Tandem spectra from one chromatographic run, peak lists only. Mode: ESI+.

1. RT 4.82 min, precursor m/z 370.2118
HIGH [> 33 %]: [229.154]
MID [8–33 %]: [230.153; 273.133; 301.130]
LOW [≤ 8 %]: [86.084; 132.101; 147.065; 163.064; 183.146; 188.034; 189.074; 200.148; 206.039; 206.058; 211.143; 211.161; 229.111; 231.085; 231.118; 273.101; 274.109; 274.137; 275.125; 281.011; 301.104; 302.132; 303.135; 337.228]

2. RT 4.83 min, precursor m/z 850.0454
HIGH [> 33 %]: [808.000]
MID [8–33 %]: [174.118; 201.126; 245.927; 338.912; 431.951; 451.950; 543.948; 563.953; 655.955; 675.950; 675.995; 808.994; 850.050]
LOW [≤ 8 %]: [252.074; 269.920; 275.926; 291.938; 302.893; 319.935; 339.935; 368.976; 383.937; 480.126; 537.176; 569.191; 809.044; 827.895]

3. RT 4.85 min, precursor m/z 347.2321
HIGH [> 33 %]: [200.161]
MID [8–33 %]: [155.162; 223.158; 273.098; 295.228]
LOW [≤ 8 %]: [114.102; 120.038; 149.984; 169.121; 170.895; 200.109; 201.183; 229.155; 313.238]

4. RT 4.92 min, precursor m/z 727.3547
HIGH [> 33 %]: [326.208; 374.160; 375.160; 402.157; 727.345]
MID [8–33 %]: [91.057; 182.121; 183.160; 211.141; 229.155; 247.123; 257.109; 257.157; 261.082; 262.070; 279.089; 307.083; 326.166; 353.196; 372.879; 374.107; 403.165; 424.466; 440.940; 500.232; 506.245; 612.268; 645.350]

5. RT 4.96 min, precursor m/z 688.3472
HIGH [> 33 %]: [183.149; 211.145; 268.072; 326.207; 335.148; 363.145; 573.281]
MID [8–33 %]: [229.154; 250.061; 269.072; 327.207; 336.152; 364.149; 460.202; 574.282]
LOW [≤ 8 %]: [116.072; 183.106; 212.148; 251.069; 267.103; 279.212; 326.135; 461.200; 540.281; 545.284; 546.284; 575.263; 594.227]

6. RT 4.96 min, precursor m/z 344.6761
HIGH [> 33 %]: [116.071; 335.148]
MID [8–33 %]: [86.099; 183.146; 250.058; 268.071; 269.076; 335.095; 336.150]
LOW [≤ 8 %]: [117.069; 199.053; 211.143; 214.089; 222.070; 230.157; 234.159; 251.205; 252.146; 254.155; 261.151; 267.091; 270.059; 279.210; 280.079; 284.237; 285.278; 299.205; 337.157]

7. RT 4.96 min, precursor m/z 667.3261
HIGH [> 33 %]: [264.116; 292.107]
MID [8–33 %]: [293.111]
LOW [≤ 8 %]: [116.073; 164.931; 187.071; 189.052; 195.069; 228.124; 229.156; 230.099; 230.157; 231.111; 245.132; 263.144; 265.114; 285.056; 294.119; 314.759; 337.217; 344.947; 346.086; 346.798; 381.040; 411.205; 432.082; 518.230; 629.152]

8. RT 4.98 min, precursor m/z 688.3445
HIGH [> 33 %]: [211.144; 326.208; 335.152; 573.270]
MID [8–33 %]: [158.104; 183.149; 211.120; 217.088; 229.152; 230.158; 250.043; 250.080; 268.048; 268.074; 279.173; 327.208; 336.146; 363.147; 364.145; 460.172; 460.205; 461.189; 461.216; 574.292; 614.058; 688.353]
LOW [≤ 8 %]: [268.135; 685.281]

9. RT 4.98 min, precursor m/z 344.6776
HIGH [> 33 %]: [116.070]
MID [8–33 %]: [110.072; 116.036; 223.160; 229.127; 229.151; 244.138; 250.055; 252.887; 268.065; 270.082; 280.060; 309.178; 317.111; 321.050; 324.094; 325.178; 335.151; 335.992; 337.152]
LOW [≤ 8 %]: [231.130; 250.037; 268.032; 268.313; 269.027; 336.161]

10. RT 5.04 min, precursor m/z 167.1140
HIGH [> 33 %]: [167.114]
MID [8–33 %]: [143.998]
LOW [≤ 8 %]: [95.044; 144.873]

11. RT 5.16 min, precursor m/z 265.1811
HIGH [> 33 %]: [265.180]
MID [8–33 %]: [169.051; 233.114]

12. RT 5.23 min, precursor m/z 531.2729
HIGH [> 33 %]: [118.073; 119.087; 415.213]
MID [8–33 %]: [114.069; 133.069; 169.076; 191.055; 231.167; 235.141; 252.157; 258.030; 263.148; 281.132; 283.107; 307.121; 313.378; 317.168; 331.208; 364.102; 411.188; 412.170; 416.176; 431.234; 437.179; 438.209]
LOW [≤ 8 %]: [229.162; 376.247; 526.198]

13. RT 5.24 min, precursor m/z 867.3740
HIGH [> 33 %]: [453.163; 454.164; 455.169]
MID [8–33 %]: [229.153; 243.128; 295.094; 322.843; 344.188; 348.948; 360.189; 437.169; 437.254; 438.217; 455.015; 456.174; 490.117; 567.761; 583.761; 631.799; 726.077; 756.357]
LOW [≤ 8 %]: [197.081; 328.187; 371.039; 376.047; 396.931; 439.191; 518.328]

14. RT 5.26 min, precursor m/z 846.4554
HIGH [> 33 %]: [807.920; 807.988]
MID [8–33 %]: [219.087; 229.117; 267.238; 281.137; 282.915; 318.121; 319.937; 326.222; 352.022; 420.748; 432.240; 451.963; 473.265; 563.999; 591.971; 614.241; 648.237; 655.952; 675.997; 688.311; 703.175; 730.822; 807.792; 807.877; 809.022; 843.424]

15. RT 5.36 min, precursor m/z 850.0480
HIGH [> 33 %]: [675.978; 808.008; 850.037]
MID [8–33 %]: [180.038; 250.897; 274.977; 295.153; 300.937; 318.919; 320.922; 324.140; 357.955; 431.796; 431.945; 437.179; 471.958; 524.191; 628.823; 655.979; 656.015; 676.996; 695.983; 765.662; 807.823; 808.957; 809.000; 809.047; 810.353]

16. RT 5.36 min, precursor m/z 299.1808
HIGH [> 33 %]: [299.182]
MID [8–33 %]: [175.148; 240.241; 253.149; 257.242; 258.247; 279.235]
LOW [≤ 8 %]: [241.138]

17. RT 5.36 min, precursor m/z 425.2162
HIGH [> 33 %]: [266.130; 280.113; 280.150; 425.214]
MID [8–33 %]: [167.037; 173.122; 185.079; 186.079; 212.076; 213.076; 216.141; 266.105; 276.869; 281.136; 294.103; 308.140; 309.151; 384.267]
LOW [≤ 8 %]: [215.138; 267.058; 267.126; 400.896]

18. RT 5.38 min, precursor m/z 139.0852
HIGH [> 33 %]: [139.083]
MID [8–33 %]: [98.977; 109.074]

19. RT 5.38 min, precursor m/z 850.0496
HIGH [> 33 %]: [808.007; 808.999; 850.058]
MID [8–33 %]: [187.054; 199.106; 227.932; 246.896; 289.154; 317.933; 337.179; 340.917; 351.195; 358.150; 359.933; 361.133; 368.978; 388.971; 468.974; 553.291; 561.977; 563.967; 575.128; 675.985; 714.622; 725.161; 807.927; 812.720]
LOW [≤ 8 %]: [401.233]

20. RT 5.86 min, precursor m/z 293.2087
HIGH [> 33 %]: [293.206]
MID [8–33 %]: [117.086]
LOW [≤ 8 %]: [248.012; 249.211; 291.122]

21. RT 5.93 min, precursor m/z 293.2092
HIGH [> 33 %]: [293.206]
MID [8–33 %]: [149.022; 239.224; 291.184]
LOW [≤ 8 %]: [251.158]

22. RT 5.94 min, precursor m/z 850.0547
HIGH [> 33 %]: [808.001]
MID [8–33 %]: [216.960; 236.962; 245.934; 252.801; 368.971; 411.939; 449.953; 479.191; 543.964; 563.857; 579.400; 585.000; 602.137; 655.980; 675.985; 693.995; 699.258; 707.889; 770.079; 809.020; 850.064]
LOW [≤ 8 %]: [230.103; 297.923; 395.217; 568.853; 808.896; 820.311]

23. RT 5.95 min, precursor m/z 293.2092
HIGH [> 33 %]: [293.205]
MID [8–33 %]: [130.047; 168.097; 206.153; 233.109; 247.965; 291.145]
LOW [≤ 8 %]: [174.978]

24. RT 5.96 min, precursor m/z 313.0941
HIGH [> 33 %]: [132.108; 193.153; 237.110; 261.224; 267.097; 272.158; 278.810; 295.032; 295.091; 296.168; 307.071]
MID [8–33 %]: [209.122; 294.109]

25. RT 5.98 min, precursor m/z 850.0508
HIGH [> 33 %]: [807.995; 808.980]
MID [8–33 %]: [230.892; 237.948; 284.889; 287.046; 320.919; 340.912; 341.833; 344.936; 425.124; 427.158; 451.897; 451.981; 491.084; 493.176; 495.264; 563.940; 563.980; 564.993; 583.972; 586.842; 655.906; 675.985; 682.960; 703.325; 750.670; 810.024]

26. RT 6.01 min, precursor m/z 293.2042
HIGH [> 33 %]: [162.995; 167.045; 179.145; 232.045; 232.205; 233.127; 249.216; 251.125; 277.188; 291.199]
MID [8–33 %]: [82.033; 248.211; 253.111]

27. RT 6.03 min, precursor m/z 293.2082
HIGH [> 33 %]: [293.206]
MID [8–33 %]: [82.941; 213.006; 233.129; 235.110; 235.134; 291.194]
LOW [≤ 8 %]: [115.106]

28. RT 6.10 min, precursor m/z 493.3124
HIGH [> 33 %]: [229.152; 493.306]
MID [8–33 %]: [123.114; 219.084; 219.115; 232.984; 266.803; 278.026; 299.100; 336.903; 379.137; 379.189; 420.803]
LOW [≤ 8 %]: [393.014; 474.294]

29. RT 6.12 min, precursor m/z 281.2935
HIGH [> 33 %]: [281.295]
MID [8–33 %]: [85.066; 113.058; 182.155; 263.211; 265.127; 275.038; 279.265]
LOW [≤ 8 %]: [259.031]

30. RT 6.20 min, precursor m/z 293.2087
HIGH [> 33 %]: [293.207]
MID [8–33 %]: [82.030]
LOW [≤ 8 %]: [95.068; 149.027; 291.203]

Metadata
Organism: Staphylococcus epidermidis
MS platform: maXis
Material: bacterial culture supernatant extract
Setting: healthy human skin isolate
Medium: Tryptic Soy Broth
Extract: methanol
Dataset: Staphylococcus healthy skin isolates
MassIVE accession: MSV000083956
